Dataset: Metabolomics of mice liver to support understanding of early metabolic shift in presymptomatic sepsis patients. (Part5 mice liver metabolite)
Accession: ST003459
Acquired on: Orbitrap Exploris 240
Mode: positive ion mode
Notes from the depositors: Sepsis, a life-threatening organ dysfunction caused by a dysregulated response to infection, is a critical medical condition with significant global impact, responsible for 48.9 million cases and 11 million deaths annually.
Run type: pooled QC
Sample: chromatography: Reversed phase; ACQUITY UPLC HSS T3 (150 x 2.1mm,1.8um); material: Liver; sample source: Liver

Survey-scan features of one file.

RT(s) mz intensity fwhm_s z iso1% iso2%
550 423.241 6.6e5 4 - - -
550 787.760 5.3e5 12 - - -
550 886.164 4.8e5 9 - - -
550 749.505 3.2e5 7 - - -
550 711.981 3.0e5 7 - - -
550 784.093 2.9e5 6 - - -
550 71.086 2.5e5 14 - - -
550 745.456 2.5e5 9 - - -
550 676.699 1.9e5 4 - - -
550 882.040 1.8e5 5 - - -
550 145.967 1.6e5 8 - - -
550 313.274 1.4e5 3 - - -
550 269.210 1.2e5 5 - - -
551 421.223 1.2e6 3 - - -
551 416.268 9.4e5 3 - - -
551 319.284 7.5e5 4 - - -
551 945.308 4.3e5 12 - - -
551 467.205 3.8e5 4 - - -
551 834.685 3.8e5 7 - - -
551 945.640 3.4e5 5 - - -
551 791.201 2.5e5 5 - - -
551 572.437 1.8e5 3 - - -
551 223.117 1.5e5 7 - - -
551 746.615 1.3e6 10 - - -
551 746.404 9.9e5 9 - - -
551 459.179 8.2e5 3 - - -
551 709.084 5.9e5 2 2 63 -
551 789.203 4.1e5 15 - - -
551 326.378 3.9e5 3 - - -
551 528.411 2.4e5 6 - - -
551 829.977 2.3e5 4 - - -
551 711.880 2.3e5 7 - - -
551 790.367 1.7e5 5 - - -
551 226.142 1.6e5 4 - - -
551 685.436 1.5e5 7 - - -
552 788.094 1.2e6 8 - - -
552 834.333 9.5e5 12 - - -
552 834.391 8.3e5 7 - - -
552 709.384 8.2e5 5 1 41 -
552 746.774 7.3e5 12 - - -
552 427.267 5.5e5 4 - - -
552 675.509 4.6e5 10 - - -
552 886.228 4.3e5 14 - - -
552 675.605 4.0e5 9 - - -
552 746.300 3.6e5 9 - - -
552 788.979 3.6e5 5 - - -
552 835.745 3.5e5 8 - - -
552 784.034 3.1e5 9 - - -
552 387.274 2.8e5 5 - - -
552 746.986 2.4e5 6 - - -
552 743.034 2.4e5 6 - - -
552 837.561 2.3e5 11 - - -
552 484.384 2.3e5 6 - - -
552 837.210 2.2e5 4 - - -
552 790.425 2.0e5 4 - - -
552 683.293 1.6e5 6 - - -
553 291.253 1.2e6 9 1 18 -
553 709.184 1.0e6 12 - - -
553 308.279 5.6e5 6 - - -
553 335.279 5.5e5 9 - - -
553 352.306 5.3e5 9 - - -
553 789.259 5.0e5 9 - - -
553 835.625 4.2e5 7 - - -
553 945.242 4.0e5 6 3 90 -
553 396.332 3.7e5 8 - - -
553 710.285 3.2e5 12 - - -
553 422.311 2.2e5 3 - - -
553 309.204 1.8e5 7 - - -
553 637.970 1.7e5 6 - - -
553 788.149 8.9e5 12 - - -
553 834.098 7.0e5 10 - - -
553 788.260 6.0e5 7 - - -
553 834.509 6.0e5 10 1 65 -
553 709.535 5.1e5 8 - - -
553 746.825 5.0e5 10 - - -
553 791.089 4.6e5 5 - - -
553 675.461 4.5e5 8 - - -
553 742.771 4.2e5 6 - - -
553 255.232 3.7e5 12 - - -
553 750.612 2.3e5 3 - - -
553 194.116 1.8e5 23 - - -
554 746.668 1.4e6 8 1 35 -
554 746.720 1.2e6 5 1 69 -
554 709.235 9.0e5 10 - - -
554 834.157 8.9e5 12 - - -
554 886.415 7.4e5 10 - - -
554 749.243 4.7e5 7 - - -
554 834.567 4.0e5 7 - - -
554 790.980 3.1e5 7 - - -
554 830.036 3.1e5 4 - - -
554 787.649 3.1e5 7 - - -
554 711.932 2.9e5 5 - - -
554 789.481 2.8e5 12 - - -
555 709.335 1.1e6 9 - - -
555 709.285 9.0e5 11 - - -
555 485.811 6.6e5 5 - - -
555 747.773 5.5e5 5 - - -
555 834.038 5.5e5 5 - - -
555 749.400 5.4e5 10 - - -
555 830.098 4.9e5 4 - - -
